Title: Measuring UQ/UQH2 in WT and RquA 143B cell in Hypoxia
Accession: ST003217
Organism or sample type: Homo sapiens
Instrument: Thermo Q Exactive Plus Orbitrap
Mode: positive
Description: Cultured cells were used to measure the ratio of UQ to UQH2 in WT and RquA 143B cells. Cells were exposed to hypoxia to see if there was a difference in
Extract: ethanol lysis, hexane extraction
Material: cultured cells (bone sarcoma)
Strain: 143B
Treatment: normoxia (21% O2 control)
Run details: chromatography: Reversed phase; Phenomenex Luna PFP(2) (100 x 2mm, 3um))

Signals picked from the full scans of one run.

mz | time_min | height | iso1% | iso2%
733.828 | 2.64 | 1.2e5 | - | -
732.902 | 2.64 | 1.1e5 | - | -
743.568 | 2.64 | 9.1e4 | - | -
694.558 | 2.64 | 5.5e4 | - | -
764.591 | 2.64 | 1.4e5 | - | -
705.563 | 2.64 | 1.4e5 | - | -
890.662 | 2.64 | 6.2e4 | - | -
860.620 | 2.64 | 5.8e4 | - | -
723.537 | 2.65 | 7.4e4 | - | -
731.036 | 2.65 | 4.7e4 | - | -
853.674 | 2.65 | 4.1e4 | - | -
654.536 | 2.65 | 5.0e4 | - | -
866.657 | 2.65 | 6.0e4 | - | -
751.518 | 2.65 | 1.2e5 | - | -
841.713 | 2.65 | 1.0e5 | - | -
672.541 | 2.65 | 9.9e4 | - | -
745.041 | 2.65 | 5.2e4 | - | -
848.501 | 2.65 | 4.3e4 | - | -
675.664 | 2.65 | 3.7e4 | - | -
747.009 | 2.65 | 4.3e4 | - | -
765.546 | 2.66 | 8.5e4 | - | -
762.026 | 2.66 | 4.7e4 | - | -
741.556 | 2.66 | 7.1e4 | - | -
673.542 | 2.66 | 5.4e4 | - | -
866.668 | 2.66 | 4.2e4 | - | -
664.542 | 2.66 | 1.3e5 | - | -
769.050 | 2.66 | 4.3e4 | - | -
746.993 | 2.66 | 3.7e4 | - | -
802.665 | 2.67 | 1.4e5 | - | -
755.032 | 2.67 | 4.7e4 | - | -
731.040 | 2.67 | 4.3e4 | - | -
654.530 | 2.67 | 4.3e4 | - | -
851.677 | 2.67 | 3.9e4 | - | -
843.684 | 2.67 | 9.4e4 | - | -
803.655 | 2.67 | 7.3e4 | - | -
768.038 | 2.67 | 5.3e4 | - | -
705.567 | 2.67 | 1.6e5 | - | -
841.715 | 2.67 | 9.5e4 | - | -
738.526 | 2.67 | 8.4e4 | 70 | -
741.544 | 2.67 | 7.0e4 | - | -
